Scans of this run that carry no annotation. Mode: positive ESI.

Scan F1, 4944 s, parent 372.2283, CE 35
# Ion m/z,rel. int.
113.001,4
273.071,4
283.347,4
284.231,3
293.226,3
295.281,4
330.263,6
337.346,4
354.377,100
355.403,75
356.389,4

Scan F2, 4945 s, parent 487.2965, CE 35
# Ion m/z,rel. int.
375.290,36
431.207,100
469.317,4

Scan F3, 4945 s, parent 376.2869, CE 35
# Ion m/z,rel. int.
191.134,5
192.160,5
224.074,5
226.208,85
263.965,11
277.082,6
309.242,5
320.204,100
323.242,9
324.254,5
331.034,5
341.055,10
348.942,5
367.202,5

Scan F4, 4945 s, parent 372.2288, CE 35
# Ion m/z,rel. int.
296.285,6
313.357,9
337.323,6
341.185,3
354.331,100
355.386,82

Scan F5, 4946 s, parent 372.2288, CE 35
# Ion m/z,rel. int.
295.212,4
330.204,7
354.340,100

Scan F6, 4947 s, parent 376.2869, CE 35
# Ion m/z,rel. int.
209.226,4
224.005,4
226.260,57
259.725,5
262.923,4
264.271,10
297.150,7
316.991,8
319.355,21
320.177,100
327.358,3
358.390,30
359.230,3
367.115,13

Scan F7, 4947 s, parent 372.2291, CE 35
# Ion m/z,rel. int.
203.133,3
313.245,3
330.267,6
354.359,100

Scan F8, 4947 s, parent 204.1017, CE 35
# Ion m/z,rel. int.
107.019,3
146.971,8
163.026,10
173.926,4
174.991,12
176.175,4
177.139,3
187.968,8
189.030,100
190.128,39

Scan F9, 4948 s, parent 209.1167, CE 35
# Ion m/z,rel. int.
168.062,58
177.083,9
181.023,21
191.111,4
194.049,100

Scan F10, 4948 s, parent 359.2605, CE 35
# Ion m/z,rel. int.
106.037,4
190.863,4
297.076,4
301.235,6
313.913,6
329.184,8
340.390,100
341.295,61

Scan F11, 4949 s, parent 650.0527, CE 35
# Ion m/z,rel. int.
271.108,90
375.352,22
399.307,21
409.346,23
463.449,35
475.187,18
476.314,18
589.429,24
592.765,41
593.651,25
613.136,19
614.378,22
631.471,100
632.410,23

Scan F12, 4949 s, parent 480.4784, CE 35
# Ion m/z,rel. int.
253.233,12
268.338,11
297.773,15
366.379,11
381.177,16
420.272,16
421.921,24
434.431,30
443.240,14
453.131,15
462.265,100
463.360,54
465.289,15
470.573,19

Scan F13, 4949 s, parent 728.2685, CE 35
# Ion m/z,rel. int.
225.232,36
439.123,29
471.192,28
513.533,30
531.307,38
532.403,43
541.649,30
571.093,31
599.555,44
675.397,70
693.027,92
710.885,65
711.524,100
712.625,47

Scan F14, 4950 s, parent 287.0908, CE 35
# Ion m/z,rel. int.
201.042,3
202.123,5
202.997,100
269.137,3

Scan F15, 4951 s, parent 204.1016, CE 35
# Ion m/z,rel. int.
146.918,3
148.037,3
163.064,5
173.982,4
176.088,3
187.971,7
189.015,100

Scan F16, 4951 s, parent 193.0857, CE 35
# Ion m/z,rel. int.
104.985,6
106.929,4
132.988,3
134.997,19
139.065,6
150.952,8
152.022,4
160.988,6
163.007,100
164.964,59
174.953,4

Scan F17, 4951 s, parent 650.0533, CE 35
# Ion m/z,rel. int.
209.155,23
271.187,64
272.121,55
323.188,25
349.302,32
381.417,24
404.177,24
476.258,28
589.387,31
593.553,48
594.445,28
613.813,44
631.412,100
632.466,43

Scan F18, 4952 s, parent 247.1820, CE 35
# Ion m/z,rel. int.
104.940,66
106.061,48
122.976,100
123.987,68
148.975,17
150.072,15

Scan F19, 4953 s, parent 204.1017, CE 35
# Ion m/z,rel. int.
125.929,3
144.017,3
147.080,5
163.061,5
174.063,3
176.109,4
188.023,6
189.014,100

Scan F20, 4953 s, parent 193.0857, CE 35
# Ion m/z,rel. int.
104.950,5
106.933,4
134.989,20
138.934,5
150.976,9
152.039,3
160.987,7
162.996,100
164.956,60
174.990,3

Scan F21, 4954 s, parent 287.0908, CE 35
# Ion m/z,rel. int.
201.010,4
201.926,5
202.982,100

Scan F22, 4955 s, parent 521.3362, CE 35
# Ion m/z,rel. int.
185.068,33
503.349,100

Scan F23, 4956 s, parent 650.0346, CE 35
# Ion m/z,rel. int.
271.019,100
331.294,30
355.180,19
369.323,26
446.227,20
475.271,44
517.350,21
575.461,21
591.774,30
605.267,44
631.118,96
631.791,99
632.567,27
633.776,18

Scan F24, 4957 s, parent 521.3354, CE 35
# Ion m/z,rel. int.
185.024,35
503.352,100

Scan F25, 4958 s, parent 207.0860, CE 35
# Ion m/z,rel. int.
88.969,14
129.016,22
132.962,43
145.066,23
146.972,21
149.084,18
151.069,74
160.982,6
175.119,8
176.066,20
177.027,87
179.064,24
189.057,100
191.993,9

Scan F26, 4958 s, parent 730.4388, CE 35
# Ion m/z,rel. int.
267.033,18
339.218,15
357.246,17
491.374,22
497.366,21
515.229,87
533.274,100
551.228,15
671.548,15
677.295,26
693.674,19
694.769,40
711.478,16
712.211,19

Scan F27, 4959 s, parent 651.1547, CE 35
# Ion m/z,rel. int.
271.065,100
433.141,5
519.162,61
565.036,6

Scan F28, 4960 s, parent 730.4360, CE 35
# Ion m/z,rel. int.
293.115,7
473.067,6
497.459,12
515.343,100
533.312,38
549.555,7
600.437,6
612.599,6
664.942,7
677.120,11
694.154,22
694.945,18
711.640,13
712.381,11

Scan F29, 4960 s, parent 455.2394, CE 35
# Ion m/z,rel. int.
291.269,100
437.065,5

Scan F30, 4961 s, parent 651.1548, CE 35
# Ion m/z,rel. int.
271.085,100
433.063,5
475.013,3
519.082,58
565.087,8

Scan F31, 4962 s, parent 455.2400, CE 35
# Ion m/z,rel. int.
291.231,100

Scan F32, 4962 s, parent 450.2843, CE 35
# Ion m/z,rel. int.
267.004,18
293.290,29
326.962,16
333.374,30
358.963,22
363.207,23
367.010,47
389.281,31
391.301,40
393.328,54
405.394,28
415.418,14
432.695,70
433.379,100

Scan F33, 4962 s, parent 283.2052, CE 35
# Ion m/z,rel. int.
134.995,10
149.042,13
173.168,22
175.090,9
191.112,11
209.110,26
213.220,9
223.127,11
225.163,15
237.065,17
241.187,9
247.249,9
255.256,30
265.192,100

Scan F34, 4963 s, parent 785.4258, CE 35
# Ion m/z,rel. int.
605.471,14
623.353,100

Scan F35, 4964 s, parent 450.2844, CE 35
# Ion m/z,rel. int.
235.234,10
281.256,20
319.669,16
335.300,10
349.415,11
363.154,9
365.298,17
377.076,24
389.199,11
391.209,21
392.938,19
415.293,9
433.213,100
434.079,27

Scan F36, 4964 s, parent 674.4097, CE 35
# Ion m/z,rel. int.
244.964,11
307.176,8
361.434,8
369.279,9
408.823,8
442.157,8
477.316,100
490.168,9
584.383,14
616.332,12
630.637,8
639.277,8
656.138,36
656.833,21

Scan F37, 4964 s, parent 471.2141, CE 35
# Ion m/z,rel. int.
202.859,8
218.140,15
222.962,11
225.027,19
267.078,12
282.116,7
285.207,9
307.215,100
331.820,18
393.287,8
399.336,7
430.082,11
439.767,9
453.198,39

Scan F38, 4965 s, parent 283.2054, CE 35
# Ion m/z,rel. int.
135.009,9
148.989,12
173.032,23
191.120,8
209.083,16
213.249,12
223.164,16
225.110,16
227.228,12
237.065,20
241.188,9
247.258,10
255.172,32
265.184,100

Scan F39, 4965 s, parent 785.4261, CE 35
# Ion m/z,rel. int.
605.387,16
623.323,100

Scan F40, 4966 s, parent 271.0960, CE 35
# Ion m/z,rel. int.
202.994,100
253.190,6

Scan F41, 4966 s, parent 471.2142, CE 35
# Ion m/z,rel. int.
217.991,7
249.049,9
265.160,6
307.190,100
321.160,10
323.266,5
325.142,6
342.729,11
383.328,10
385.160,5
394.899,6
425.240,9
430.035,45
452.931,26

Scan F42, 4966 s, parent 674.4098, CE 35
# Ion m/z,rel. int.
233.296,17
245.199,18
333.362,12
477.248,100
482.242,11
495.322,32
527.981,10
588.175,25
603.391,10
616.632,10
639.089,12
643.521,17
655.715,28
656.505,30

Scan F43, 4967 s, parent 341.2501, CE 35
# Ion m/z,rel. int.
247.206,3
307.203,8
325.239,100

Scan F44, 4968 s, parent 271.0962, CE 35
# Ion m/z,rel. int.
202.974,100
253.136,3

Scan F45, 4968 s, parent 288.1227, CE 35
# Ion m/z,rel. int.
202.124,7
203.016,54
204.029,100
242.133,3
245.013,4
255.216,3
269.216,6
270.139,10
271.144,13

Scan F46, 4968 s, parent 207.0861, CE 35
# Ion m/z,rel. int.
68.940,7
88.977,14
110.950,8
129.011,22
132.988,36
144.993,25
146.938,15
149.098,12
151.070,63
174.864,5
176.002,10
177.036,34
179.049,17
189.002,100

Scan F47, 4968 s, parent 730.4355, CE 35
# Ion m/z,rel. int.
405.114,17
491.564,21
498.408,20
499.365,23
516.138,100
533.811,62
543.196,26
567.502,18
637.343,18
674.086,20
678.334,42
695.666,25
712.369,22
713.392,34

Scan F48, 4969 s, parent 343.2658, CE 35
# Ion m/z,rel. int.
307.186,5
314.356,3
325.201,100

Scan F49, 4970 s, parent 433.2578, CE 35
# Ion m/z,rel. int.
191.241,8
209.102,10
251.112,35
252.113,38
253.184,54
269.111,9
271.056,10
273.138,10
283.257,13
304.992,10
377.344,22
400.390,10
407.312,15
417.233,100

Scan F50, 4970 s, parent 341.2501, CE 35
# Ion m/z,rel. int.
120.995,3
135.066,4
247.262,5
305.243,4
323.213,100

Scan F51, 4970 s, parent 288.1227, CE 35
# Ion m/z,rel. int.
201.996,7
203.023,65
204.056,100
255.233,5
271.087,8
279.180,6

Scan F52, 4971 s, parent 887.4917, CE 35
# Ion m/z,rel. int.
291.316,24
383.209,15
387.313,8
447.147,10
455.139,100
497.418,11
553.524,11
619.632,20
697.492,11
705.236,8
725.376,25
797.816,9
813.679,8
859.247,19

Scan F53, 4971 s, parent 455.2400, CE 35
# Ion m/z,rel. int.
291.212,90
292.127,100
438.460,3

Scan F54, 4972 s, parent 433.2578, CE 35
# Ion m/z,rel. int.
215.152,10
233.248,18
235.111,12
252.239,16
253.245,34
254.226,10
266.878,11
270.279,16
271.015,18
377.090,25
389.162,15
399.360,10
417.080,100
418.117,9

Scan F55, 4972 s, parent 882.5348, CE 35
# Ion m/z,rel. int.
288.345,37
382.252,27
502.341,62
538.070,27
586.018,69
694.498,42
702.579,24
747.160,24
794.751,27
812.391,100
822.338,24
825.991,32
846.448,24
864.277,61

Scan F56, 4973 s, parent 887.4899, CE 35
# Ion m/z,rel. int.
291.247,100
455.299,75
468.372,12
471.371,9
476.823,9
535.297,11
560.996,9
569.177,11
623.200,22
705.277,18
725.412,35
869.650,14
870.635,9
871.771,14

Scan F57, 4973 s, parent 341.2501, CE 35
# Ion m/z,rel. int.
109.003,3
121.018,3
134.967,5
146.983,3
231.240,3
247.274,5
323.244,100

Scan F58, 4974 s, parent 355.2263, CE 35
# Ion m/z,rel. int.
148.974,100
191.058,18
205.245,5
231.165,6
255.115,7
257.241,93
267.054,8
271.230,6
281.133,8
295.256,4
299.287,6
326.367,7
327.293,7
337.255,94

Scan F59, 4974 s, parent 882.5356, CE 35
# Ion m/z,rel. int.
516.978,41
519.202,23
597.475,51
603.395,23
604.317,100
629.621,29
646.325,46
675.334,19
685.375,29
720.221,35
780.638,27
801.313,27
864.193,48

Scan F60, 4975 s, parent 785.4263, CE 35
# Ion m/z,rel. int.
605.226,3
606.348,16
623.502,28
624.409,100

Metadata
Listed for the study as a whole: Petroselinum crispum, blank sample
Mass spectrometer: LTQ-FT (Thermo Fisher Scientific)
This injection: cultivar: Paramount; tissue: shoot; organism: Petroselinum crispum
Study: LC-MS analysis of parsley
